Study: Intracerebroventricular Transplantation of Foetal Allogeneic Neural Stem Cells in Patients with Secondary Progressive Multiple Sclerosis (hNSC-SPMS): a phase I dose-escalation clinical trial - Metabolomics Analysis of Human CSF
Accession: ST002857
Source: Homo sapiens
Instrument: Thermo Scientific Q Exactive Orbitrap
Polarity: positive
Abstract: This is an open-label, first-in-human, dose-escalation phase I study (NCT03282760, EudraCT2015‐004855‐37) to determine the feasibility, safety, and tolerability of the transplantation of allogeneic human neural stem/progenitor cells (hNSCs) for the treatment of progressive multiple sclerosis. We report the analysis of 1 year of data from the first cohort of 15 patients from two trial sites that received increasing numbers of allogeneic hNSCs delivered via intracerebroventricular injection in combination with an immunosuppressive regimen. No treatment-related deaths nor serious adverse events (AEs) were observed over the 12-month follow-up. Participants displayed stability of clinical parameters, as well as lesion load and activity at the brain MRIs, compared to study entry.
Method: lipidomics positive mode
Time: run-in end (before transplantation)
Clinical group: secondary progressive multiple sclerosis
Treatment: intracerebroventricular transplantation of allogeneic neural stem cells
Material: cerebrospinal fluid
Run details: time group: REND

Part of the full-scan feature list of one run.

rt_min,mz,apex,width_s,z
4.61,271.0506,4.6e4,69,-
4.61,228.0196,4.6e4,83,-
4.61,290.2690,3.7e4,113,-
4.61,204.0198,3.7e4,76,-
4.61,462.2937,3.5e4,89,-
4.61,413.2322,3.3e4,93,-
4.61,313.1435,2.6e4,129,-
4.61,438.1417,2.0e4,56,-
4.61,419.2069,1.9e4,63,-
4.61,432.2375,1.3e4,8,-
4.61,479.1417,1.2e4,12,-
4.63,417.1317,2.8e4,13,-
4.63,401.2322,2.5e4,74,-
4.63,421.2500,1.5e4,13,-
4.63,156.1020,1.4e4,10,-
4.65,248.0347,2.6e4,74,-
4.65,549.2350,1.3e4,8,-
4.67,478.2807,6.6e4,81,-
4.67,768.4102,1.6e4,21,-
4.67,614.4836,1.6e4,42,-
4.70,247.0507,2.0e5,76,-
4.70,463.1628,2.2e4,27,-
4.72,156.1384,1.7e4,61,-
4.74,451.1196,6.0e4,43,-
4.74,478.1384,4.3e4,38,-
4.74,255.1034,4.2e4,26,-
4.74,678.3636,4.1e4,85,-
4.74,193.0066,2.9e4,39,-
4.74,343.2956,2.1e4,13,-
4.76,218.0701,1.7e5,36,-
4.76,235.1220,1.6e5,7,-
4.76,260.1536,1.3e5,7,-
4.76,459.1866,1.2e5,42,1
4.76,319.0555,1.1e5,5,-
4.76,146.1540,9.4e4,53,-
4.76,277.1689,9.4e4,5,-
4.76,279.1846,9.0e4,7,-
4.76,249.2539,8.3e4,7,-
4.76,237.1011,8.2e4,10,-
4.76,377.0801,7.3e4,5,-
